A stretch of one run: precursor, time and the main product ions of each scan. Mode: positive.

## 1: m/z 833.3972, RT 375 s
647.305; 11% / 562.213; 32% / 534.220; 15% / 492.185; 12% / 491.175; 36% / 473.167; 12% / 441.252; 11% / 440.246; 43% / 245.112; 17% / 244.130; 17% /
230.157; 14% / 229.153; 100% / 217.083; 13% / 212.102; 18%

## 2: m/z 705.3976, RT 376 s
583.321; 31% / 486.275; 12% / 440.248; 21% / 428.209; 12% / 375.135; 16% / 342.177; 18% / 326.209; 13% / 254.146; 20% / 246.113; 28% / 245.113; 100% /
244.129; 17% / 230.114; 14% / 229.154; 65% / 226.152; 27%

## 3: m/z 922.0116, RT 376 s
922.012; 100% / 495.262; 6% / 493.221; 15% / 396.187; 7% / 395.196; 6% / 383.232; 6% / 344.187; 10% / 296.122; 10% / 284.120; 7% / 263.138; 6% /
245.114; 13% / 244.126; 9% / 229.153; 15% / 187.108; 7%

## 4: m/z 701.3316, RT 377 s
647.304; 9% / 535.225; 7% / 534.217; 22% / 441.251; 11% / 440.250; 30% / 316.116; 14% / 288.119; 13% / 245.114; 32% / 245.075; 15% / 244.130; 7% /
230.156; 15% / 230.110; 13% / 229.154; 100% / 212.102; 23%

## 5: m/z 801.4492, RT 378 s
638.346; 13% / 452.180; 15% / 413.197; 8% / 412.184; 18% / 375.138; 8% / 361.193; 33% / 360.189; 100% / 344.177; 10% / 263.138; 18% / 245.113; 10% /
244.129; 8% / 230.112; 8% / 229.152; 16% / 215.139; 7%

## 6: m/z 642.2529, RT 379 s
496.180; 7% / 381.158; 12% / 353.161; 12% / 310.117; 5% / 262.103; 19% / 229.151; 17% / 215.140; 8% / 196.076; 8% / 195.076; 100% / 185.057; 7% /
168.085; 15% / 167.080; 80% / 147.075; 6% / 130.063; 7%

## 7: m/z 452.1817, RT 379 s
452.185; 56% / 341.104; 16% / 340.152; 9% / 340.095; 10% / 339.099; 100% / 251.136; 28% / 242.042; 9% / 212.099; 10% / 207.116; 19% / 196.038; 19% /
193.099; 13% / 133.086; 11% / 120.080; 9% / 116.073; 14%

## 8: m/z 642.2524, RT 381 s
640.270; 8% / 381.156; 17% / 289.127; 11% / 263.106; 8% / 262.104; 15% / 229.152; 12% / 201.123; 7% / 197.126; 8% / 196.079; 9% / 195.075; 97% /
183.147; 10% / 168.083; 9% / 167.081; 100% / 147.076; 8%

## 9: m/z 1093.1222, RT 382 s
1033.609; 7% / 1032.608; 14% / 927.505; 16% / 926.501; 37% / 848.452; 11% / 638.345; 13% / 601.261; 8% / 584.326; 7% / 583.322; 23% / 472.240; 11% /
376.186; 9% / 345.183; 20% / 344.180; 100% / 227.099; 10%

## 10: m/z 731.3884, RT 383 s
635.339; 9% / 584.324; 13% / 583.322; 29% / 536.272; 32% / 455.267; 13% / 438.205; 8% / 437.199; 22% / 344.180; 17% / 342.184; 11% / 246.112; 12% /
245.112; 100% / 244.131; 9% / 229.154; 18% / 169.130; 9%

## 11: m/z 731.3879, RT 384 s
584.328; 22% / 583.323; 38% / 536.270; 21% / 455.259; 16% / 438.211; 12% / 437.205; 34% / 409.208; 11% / 384.216; 17% / 344.182; 16% / 338.133; 13% /
267.131; 10% / 245.113; 100% / 229.154; 34% / 169.134; 11%

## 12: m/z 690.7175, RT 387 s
638.352; 11% / 584.334; 10% / 583.326; 36% / 455.264; 10% / 409.243; 7% / 406.193; 18% / 342.185; 14% / 246.114; 18% / 245.113; 100% / 229.154; 49% /
227.068; 12% / 212.104; 10% / 186.122; 8% / 183.111; 10%

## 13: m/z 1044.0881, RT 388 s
1032.612; 12% / 849.453; 7% / 848.445; 7% / 828.437; 18% / 827.433; 35% / 638.348; 10% / 584.329; 12% / 583.323; 25% / 373.167; 10% / 344.182; 10% /
274.092; 12% / 246.116; 13% / 245.113; 100% / 229.153; 6%

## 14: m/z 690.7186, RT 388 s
583.327; 25% / 455.262; 11% / 406.193; 18% / 342.178; 18% / 246.117; 15% / 245.113; 100% / 244.127; 17% / 230.113; 13% / 229.155; 43% / 227.067; 10% /
215.139; 18% / 214.118; 10% / 211.140; 9% / 136.077; 11%

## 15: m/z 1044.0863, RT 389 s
848.463; 8% / 828.441; 12% / 827.427; 19% / 638.346; 8% / 584.337; 9% / 583.323; 23% / 547.268; 8% / 380.158; 7% / 373.166; 10% / 344.175; 8% /
283.108; 9% / 274.091; 10% / 246.113; 10% / 245.111; 100%

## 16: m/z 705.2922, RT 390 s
429.216; 13% / 428.214; 58% / 376.148; 13% / 375.136; 100% / 331.162; 42% / 323.175; 29% / 245.116; 25% / 244.128; 16% / 230.160; 17% / 229.155; 35% /
226.115; 20% / 212.140; 17% / 195.112; 15% / 136.076; 12%

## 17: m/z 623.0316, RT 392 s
623.033; 96% / 558.016; 32% / 541.010; 16% / 540.005; 100% / 477.988; 38% / 475.993; 21% / 455.990; 22% / 413.978; 12% / 393.969; 24% / 331.952; 11% /
301.128; 28% / 273.134; 54% / 211.145; 22% / 183.148; 24%

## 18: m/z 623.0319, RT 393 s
623.033; 100% / 558.016; 31% / 541.008; 14% / 540.006; 88% / 477.989; 37% / 475.995; 19% / 455.987; 14% / 415.973; 12% / 393.969; 19% / 326.209; 11% /
301.129; 21% / 273.134; 49% / 211.144; 20% / 183.149; 17%

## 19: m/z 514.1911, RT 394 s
353.159; 8% / 316.088; 5% / 273.129; 6% / 255.112; 10% / 245.125; 7% / 241.088; 5% / 229.149; 5% / 227.120; 8% / 227.095; 4% / 196.077; 9% /
195.076; 44% / 168.082; 11% / 167.081; 100% / 120.081; 6%

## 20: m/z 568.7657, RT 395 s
397.207; 47% / 369.212; 26% / 312.155; 34% / 284.122; 63% / 279.133; 17% / 266.150; 16% / 230.113; 19% / 229.154; 17% / 214.119; 24% / 201.124; 47% /
187.127; 19% / 186.124; 100% / 155.080; 23% / 141.100; 17%

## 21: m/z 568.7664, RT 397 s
496.277; 17% / 468.278; 12% / 397.207; 35% / 369.213; 18% / 312.152; 21% / 284.123; 55% / 266.150; 10% / 230.114; 10% / 214.118; 22% / 201.124; 44% /
187.126; 10% / 186.123; 100% / 169.096; 18% / 141.101; 10%

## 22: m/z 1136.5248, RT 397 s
1136.524; 91% / 1039.560; 15% / 1038.538; 24% / 925.431; 14% / 924.417; 51% / 923.412; 100% / 826.447; 18% / 825.431; 65% / 709.385; 26% / 625.314; 17% /
610.318; 21% / 496.273; 32% / 397.207; 52% / 284.127; 22%

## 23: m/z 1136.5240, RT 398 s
1136.526; 100% / 1038.552; 23% / 924.416; 44% / 923.414; 87% / 826.434; 30% / 825.432; 57% / 710.385; 17% / 709.389; 21% / 625.315; 18% / 610.317; 32% /
496.275; 39% / 398.208; 17% / 397.205; 39% / 284.122; 43%

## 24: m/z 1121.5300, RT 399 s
1121.529; 100% / 1105.506; 5% / 1104.500; 7% / 871.456; 4% / 596.334; 5% / 595.325; 15% / 594.325; 29% / 366.220; 9% / 365.217; 15% / 359.161; 5% /
338.221; 5% / 337.227; 5% / 245.119; 4% / 230.113; 11%

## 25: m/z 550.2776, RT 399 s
366.220; 8% / 365.219; 23% / 359.157; 18% / 338.221; 7% / 337.221; 32% / 252.132; 9% / 240.170; 8% / 234.114; 7% / 231.116; 11% / 230.112; 100% /
229.154; 8% / 213.085; 18% / 183.147; 20% / 155.081; 22%

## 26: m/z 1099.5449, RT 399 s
660.306; 6% / 596.329; 9% / 595.326; 33% / 594.323; 100% / 506.226; 11% / 440.251; 12% / 366.221; 12% / 365.217; 99% / 359.160; 13% / 338.225; 11% /
337.223; 42% / 245.111; 6% / 230.114; 22% / 183.149; 7%

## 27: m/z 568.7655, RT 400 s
496.276; 15% / 397.208; 37% / 369.211; 16% / 312.155; 27% / 284.123; 63% / 266.150; 11% / 214.118; 22% / 201.122; 35% / 187.126; 9% / 186.123; 100% /
169.097; 13% / 155.081; 15% / 141.101; 13% / 127.086; 8%

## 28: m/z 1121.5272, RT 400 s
1121.529; 100% / 781.465; 18% / 595.324; 21% / 594.321; 30% / 583.323; 20% / 397.209; 10% / 365.218; 26% / 360.189; 10% / 359.162; 10% / 344.187; 17% /
337.219; 11% / 245.115; 26% / 230.112; 27% / 217.116; 11%

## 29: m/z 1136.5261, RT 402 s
1136.526; 95% / 1039.547; 14% / 1038.549; 21% / 924.417; 43% / 923.416; 100% / 826.437; 24% / 825.434; 51% / 709.387; 22% / 640.292; 12% / 625.317; 11% /
610.318; 28% / 496.273; 24% / 397.206; 35% / 284.124; 23%

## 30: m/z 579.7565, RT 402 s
397.206; 18% / 369.211; 14% / 330.167; 6% / 312.153; 23% / 284.124; 42% / 214.117; 24% / 208.109; 6% / 201.122; 27% / 187.125; 14% / 186.123; 100% /
169.097; 9% / 141.102; 13% / 127.085; 8% / 102.056; 7%

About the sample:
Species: Staphylococcus aureus
Acquired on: maXis
Treatment: monoculture
Medium: BHI liquid medium
Strain: JE2
Material: culture supernatant XAD16 extract
Setting: anaerobic culture
Method: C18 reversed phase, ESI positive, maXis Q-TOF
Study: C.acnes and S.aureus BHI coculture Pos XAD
